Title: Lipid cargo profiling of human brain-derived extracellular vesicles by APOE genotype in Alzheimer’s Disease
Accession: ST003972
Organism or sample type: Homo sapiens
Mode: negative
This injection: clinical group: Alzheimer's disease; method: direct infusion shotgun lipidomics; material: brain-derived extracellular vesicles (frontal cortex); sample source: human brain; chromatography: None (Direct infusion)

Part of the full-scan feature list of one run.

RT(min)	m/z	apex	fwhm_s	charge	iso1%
3.53	872.843	6.7e4	7	-	-
3.53	843.597	6.1e4	7	-	-
3.53	782.533	6.1e4	8	-	-
3.53	754.517	5.9e4	4	-	-
3.53	790.538	5.4e4	4	-	-
3.53	670.944	5.3e4	30	-	-
3.53	853.580	5.1e4	3	-	-
3.53	876.878	5.1e4	5	-	-
3.53	992.421	5.0e4	9	1	87
3.53	875.679	4.4e4	5	-	-
3.53	921.931	3.9e4	5	-	-
3.54	852.507	1.2e5	14	-	-
3.54	952.932	5.3e4	7	-	-
3.55	610.452	1.7e5	4	-	-
3.55	954.929	1.6e5	8	-	-
3.55	693.446	1.5e5	15	-	-
3.55	643.449	1.3e5	14	-	-
3.55	991.920	1.2e5	15	-	-
3.55	868.953	1.2e5	9	-	-
3.55	843.436	1.2e5	5	-	-
3.55	859.664	1.1e5	16	-	-
3.55	641.949	1.1e5	5	-	-
3.55	986.918	1.1e5	6	-	-
3.55	676.444	9.9e4	8	-	-
3.55	959.424	9.8e4	5	-	-
3.55	874.933	8.5e4	6	-	-
3.55	859.431	8.2e4	5	1	84
3.55	810.440	8.2e4	5	-	-
3.55	909.428	8.0e4	8	-	-
3.55	723.480	7.9e4	9	-	-
3.55	650.944	7.3e4	4	-	-
3.55	774.939	7.2e4	8	-	-
3.55	886.924	7.1e4	18	-	-
3.55	788.944	7.0e4	7	-	-
3.55	744.520	6.8e4	7	-	-
3.55	800.935	6.3e4	6	-	-
3.55	699.981	6.2e4	3	-	-
3.55	994.886	6.1e4	5	-	-
3.55	957.925	6.0e4	5	-	-
3.55	956.925	5.7e4	13	-	-
3.55	888.852	5.6e4	6	-	-
3.55	834.951	5.5e4	8	-	-
3.55	911.893	5.1e4	5	-	-
3.55	685.611	5.0e4	5	-	-
3.55	601.953	5.0e4	7	-	-
3.55	866.660	4.8e4	9	-	-
3.55	728.906	4.7e4	6	-	-
3.55	736.487	4.6e4	5	-	-
3.55	627.532	4.4e4	12	-	-
3.57	779.521	3.0e4	5	-	-
3.58	820.952	3.8e4	8	-	-
3.61	902.607	1.1e5	16	-	-
3.61	727.493	4.6e4	13	-	-
3.61	709.441	4.5e4	4	-	-
3.61	585.435	3.8e4	4	-	-
3.61	796.601	3.8e4	3	-	-
3.61	819.553	3.5e4	3	-	-
3.61	846.505	3.3e4	3	-	-
3.62	941.807	1.5e5	4	1	69
3.62	790.538	6.9e4	4	-	-
3.62	834.566	6.3e4	5	-	-
3.62	769.519	4.9e4	6	-	-
3.62	832.645	4.5e4	3	-	-
3.62	794.568	4.4e4	4	-	-
3.62	986.939	4.1e4	5	-	-
3.62	614.529	3.2e4	4	-	-
3.62	855.506	3.0e4	6	-	-
3.63	848.654	9.0e4	4	-	-
3.63	744.519	6.2e4	5	-	-
3.63	820.514	6.0e4	6	-	-
3.64	745.504	1.6e5	5	-	-
3.64	876.625	1.6e5	4	-	-
3.64	761.517	1.6e5	4	-	-
3.64	763.553	1.5e5	5	-	-
3.64	624.955	1.4e5	12	-	-
3.64	791.558	1.3e5	4	-	-
3.64	808.528	1.3e5	4	-	-
3.64	759.519	1.3e5	5	-	-
3.64	866.593	1.2e5	4	1	30
3.64	833.519	1.2e5	5	-	-
3.64	836.580	1.2e5	5	-	-
3.64	739.005	1.2e5	2	-	-
3.64	933.536	1.1e5	4	-	-
3.64	905.659	1.1e5	4	-	-
3.64	888.564	1.1e5	4	-	-
3.64	586.315	1.1e5	10	-	-
3.64	846.660	1.1e5	5	-	-
3.64	772.522	1.0e5	5	-	-
3.64	775.533	1.0e5	5	-	-
3.64	841.581	1.0e5	5	-	-
3.64	601.499	9.5e4	5	-	-
3.64	564.331	8.9e4	5	-	-
3.64	674.486	8.9e4	14	-	-
3.64	772.551	8.7e4	10	-	-
3.64	577.456	8.3e4	16	-	-
3.64	859.431	8.0e4	4	-	-
3.64	943.429	7.7e4	5	-	-
3.64	850.648	7.6e4	4	-	-
3.64	901.546	7.6e4	3	-	-
3.64	990.926	7.2e4	15	-	-
3.64	594.342	7.1e4	14	-	-
3.64	918.664	7.0e4	5	-	-
3.64	754.539	7.0e4	3	-	-
3.64	880.499	6.4e4	3	-	-
3.64	818.532	6.4e4	14	-	-
3.64	727.474	6.3e4	4	-	-
3.64	752.850	6.1e4	7	-	-
3.64	701.997	5.9e4	4	-	-
3.64	812.581	5.7e4	2	-	-
3.64	915.644	5.6e4	13	-	-
3.64	875.678	5.5e4	7	-	-
3.64	807.503	5.4e4	8	-	-
3.64	810.565	5.3e4	3	-	-
3.64	974.791	5.1e4	12	-	-
3.64	760.551	5.1e4	3	-	-
3.64	787.570	4.8e4	3	-	-
3.64	808.511	4.7e4	6	-	-
3.66	993.427	5.1e4	5	-	-
3.66	728.906	4.3e4	5	-	-
3.66	566.955	3.6e4	4	-	-
3.74	660.450	1.5e5	4	-	-
3.74	608.954	1.5e5	3	-	-
3.74	743.443	1.4e5	4	-	-
3.74	680.512	1.4e5	5	-	-
3.74	710.448	1.4e5	4	-	-
3.74	627.477	1.3e5	3	-	-
3.74	558.956	1.3e5	4	-	-
3.74	584.953	1.3e5	3	-	-
3.74	891.931	1.1e5	3	-	-
3.74	876.937	1.1e5	8	-	-
3.74	741.944	1.1e5	5	-	-
3.74	617.948	1.1e5	5	-	-
3.74	676.444	1.1e5	6	-	-
3.74	926.429	1.1e5	3	-	-
3.74	699.480	1.0e5	4	2	53
3.74	900.626	9.2e4	3	-	-
3.74	711.982	9.0e4	4	-	-
3.74	594.380	8.4e4	6	-	-
3.74	790.940	8.2e4	4	-	-
3.74	627.454	8.1e4	8	-	-
3.74	678.909	7.9e4	3	-	-
3.74	736.488	7.9e4	9	2	72
3.74	974.922	7.3e4	9	-	-
3.74	871.952	6.9e4	13	-	-
3.74	856.932	6.6e4	7	-	-
3.74	853.580	6.6e4	4	-	-
3.74	700.989	6.5e4	4	-	-
3.74	807.503	6.4e4	12	-	-
3.74	709.441	5.7e4	14	-	-
3.74	974.792	5.5e4	4	-	-
3.74	924.930	5.5e4	5	-	-
3.74	685.611	5.3e4	5	-	-
3.74	866.660	5.3e4	9	-	-
3.76	728.013	1.4e5	5	-	-
3.76	862.555	1.3e5	5	-	-
3.76	887.612	1.3e5	3	-	-
3.76	879.609	1.3e5	3	-	-
3.76	696.608	1.3e5	6	-	-
3.76	825.580	1.2e5	9	-	-
3.76	776.561	1.2e5	5	-	-
3.76	931.520	1.2e5	5	1	62
3.76	749.536	1.2e5	3	-	-
3.76	767.544	1.2e5	4	-	-
3.76	847.554	1.1e5	5	-	-
3.76	866.594	1.1e5	4	-	-
3.76	680.958	1.1e5	4	-	-
3.76	888.567	1.1e5	4	-	-
3.76	775.534	1.1e5	5	-	-
3.76	764.524	1.0e5	6	1	44
3.76	777.567	1.0e5	4	-	-
3.76	914.641	9.9e4	5	-	-
3.76	792.555	9.7e4	6	-	-
3.76	933.537	9.2e4	3	1	71
3.76	745.560	9.2e4	5	-	-
3.76	737.997	8.0e4	4	-	-
3.76	894.626	7.9e4	5	-	-
3.76	823.532	7.5e4	6	-	-
3.76	739.510	7.2e4	6	-	-
3.76	844.608	7.0e4	8	-	-
3.76	784.516	6.9e4	9	-	-
3.76	833.555	6.8e4	12	-	-
3.76	800.510	6.7e4	9	-	-
3.76	668.577	6.4e4	7	-	-
3.76	865.575	6.3e4	4	-	-
3.76	892.535	6.1e4	5	-	-
3.76	812.511	5.9e4	5	-	-
3.76	810.440	5.8e4	8	-	-
3.76	582.285	5.8e4	4	-	-
3.76	898.510	5.6e4	5	-	-
3.76	694.476	5.3e4	5	-	-
3.76	589.498	5.3e4	6	-	-
3.76	599.321	5.2e4	3	-	-
3.76	728.514	5.0e4	9	-	-
3.77	909.551	1.8e5	12	-	-
3.77	849.549	1.5e5	8	1	42
3.77	640.348	1.4e5	5	-	-
3.77	747.499	1.4e5	5	1	40
3.77	968.946	1.3e5	13	-	-
3.77	875.659	1.3e5	13	-	-
3.77	859.664	1.2e5	6	-	-
3.77	780.534	1.1e5	13	1	47
3.77	905.659	9.9e4	8	-	-
3.77	739.534	9.9e4	11	-	-
3.77	791.941	9.4e4	5	-	-
3.77	723.983	9.4e4	4	-	-
3.77	674.486	8.9e4	8	-	-
3.77	688.950	8.4e4	9	-	-
3.77	795.520	8.3e4	4	-	-
3.77	818.532	8.1e4	4	-	-
3.77	764.559	8.0e4	5	-	-
3.77	826.491	7.9e4	5	-	-
3.77	812.583	7.0e4	4	-	-
3.77	940.831	6.9e4	6	-	-
3.77	818.583	6.7e4	4	-	-
3.77	847.664	6.4e4	4	-	-
3.77	760.552	6.3e4	12	-	-
3.77	670.592	6.0e4	7	-	-
3.79	727.493	5.8e4	3	-	-
3.79	848.654	8.7e4	9	-	-
3.79	986.919	7.9e4	3	-	-
3.79	770.937	5.8e4	5	-	-
3.79	853.510	5.5e4	5	-	-
3.79	763.527	4.7e4	6	-	-
3.79	819.520	4.4e4	4	-	-
3.79	911.567	4.3e4	3	-	-
3.81	802.959	3.6e4	3	-	-
3.83	575.958	4.7e4	5	-	-
3.84	859.935	1.8e5	2	-	-
3.84	808.551	1.7e5	8	-	-
3.84	865.656	1.7e5	8	-	-
3.84	868.952	1.6e5	2	-	-
3.84	833.520	1.5e5	3	-	-
3.84	793.439	1.5e5	2	-	-
3.84	575.948	1.4e5	3	-	-
3.84	803.564	1.4e5	3	-	-
3.84	711.479	1.4e5	2	-	-
3.84	776.943	1.4e5	3	-	-
3.84	973.840	1.4e5	9	-	-
3.84	560.455	1.3e5	2	-	-
3.84	762.522	1.3e5	9	-	-
3.84	593.451	1.3e5	3	-	-
3.84	876.432	1.2e5	9	-	-
3.84	934.944	1.2e5	2	-	-
3.84	658.952	1.2e5	2	-	-
3.84	772.551	1.2e5	3	-	-
3.84	941.922	1.1e5	3	-	-
3.84	634.949	1.1e5	3	-	-
3.84	846.660	1.1e5	6	-	-
3.84	737.495	1.1e5	4	-	-
3.84	558.333	1.0e5	6	-	-
3.84	841.935	9.7e4	8	-	-
3.84	759.539	9.6e4	3	-	-
3.84	767.939	9.6e4	7	-	-
3.84	754.539	9.5e4	6	-	-
3.84	959.425	9.5e4	5	-	-
3.84	667.945	9.2e4	3	-	-
3.84	757.503	9.2e4	2	-	-
3.84	726.441	9.0e4	4	-	-
3.84	619.417	8.9e4	4	-	-
3.84	976.931	8.7e4	2	-	-
3.84	824.937	8.7e4	4	-	-
3.84	986.939	8.5e4	8	-	-
3.84	798.565	8.0e4	3	-	-
3.84	837.584	7.9e4	3	-	-
3.84	850.648	7.8e4	10	-	-
3.84	890.933	7.8e4	14	-	-
3.84	826.517	7.8e4	9	-	-
3.84	599.321	7.6e4	5	-	-
3.84	810.566	7.6e4	13	-	-
3.84	886.944	7.5e4	5	-	-
3.84	750.938	7.5e4	4	-	-
3.84	834.566	7.4e4	9	-	-
3.84	903.609	7.3e4	4	-	-
3.84	699.981	7.3e4	4	2	111
3.84	708.941	7.1e4	3	-	-
3.84	684.946	7.0e4	7	-	-
3.84	795.520	6.6e4	5	-	-
3.84	808.510	6.2e4	2	-	-
3.84	810.945	6.0e4	7	-	-
3.84	993.427	5.9e4	4	-	-
3.84	704.962	5.8e4	9	-	-
3.84	892.535	5.7e4	5	-	-
3.84	943.429	5.7e4	4	-	-
3.84	919.840	5.6e4	12	-	-
3.84	888.852	5.5e4	15	-	-
3.84	746.508	5.5e4	2	-	-
3.84	787.570	5.4e4	4	-	-
3.84	901.547	5.4e4	3	-	-
3.84	820.951	5.4e4	12	-	-
3.85	748.502	5.1e4	7	-	-
3.85	592.363	3.7e4	5	-	-
3.86	974.791	3.9e4	3	-	-
3.87	886.925	5.5e4	7	-	-
3.87	898.510	3.2e4	4	-	-
3.88	835.647	4.1e4	4	-	-
3.89	727.493	4.7e4	7	-	-
3.89	726.482	4.0e4	6	-	-
3.89	778.903	3.0e4	8	-	-
3.91	848.654	4.8e4	3	-	-
3.91	924.930	4.6e4	3	-	-
3.91	952.932	4.0e4	4	-	-
3.91	959.870	3.8e4	5	-	-
3.91	802.960	3.7e4	5	-	-
3.91	781.537	3.7e4	5	-	-
3.95	728.563	1.2e5	3	-	-
3.95	795.598	9.1e4	3	-	-
3.95	865.575	8.5e4	2	-	-
3.95	741.506	7.5e4	3	-	-
3.95	782.531	6.2e4	2	-	-
3.95	830.520	5.9e4	10	-	-
3.95	741.490	5.6e4	5	-	-
3.95	875.614	5.3e4	3	-	-
3.95	974.924	5.0e4	3	-	-
3.95	874.933	4.6e4	5	-	-
3.95	717.942	4.5e4	3	-	-
3.97	561.109	2.7e4	3	-	-
3.97	837.949	2.5e4	4	-	-
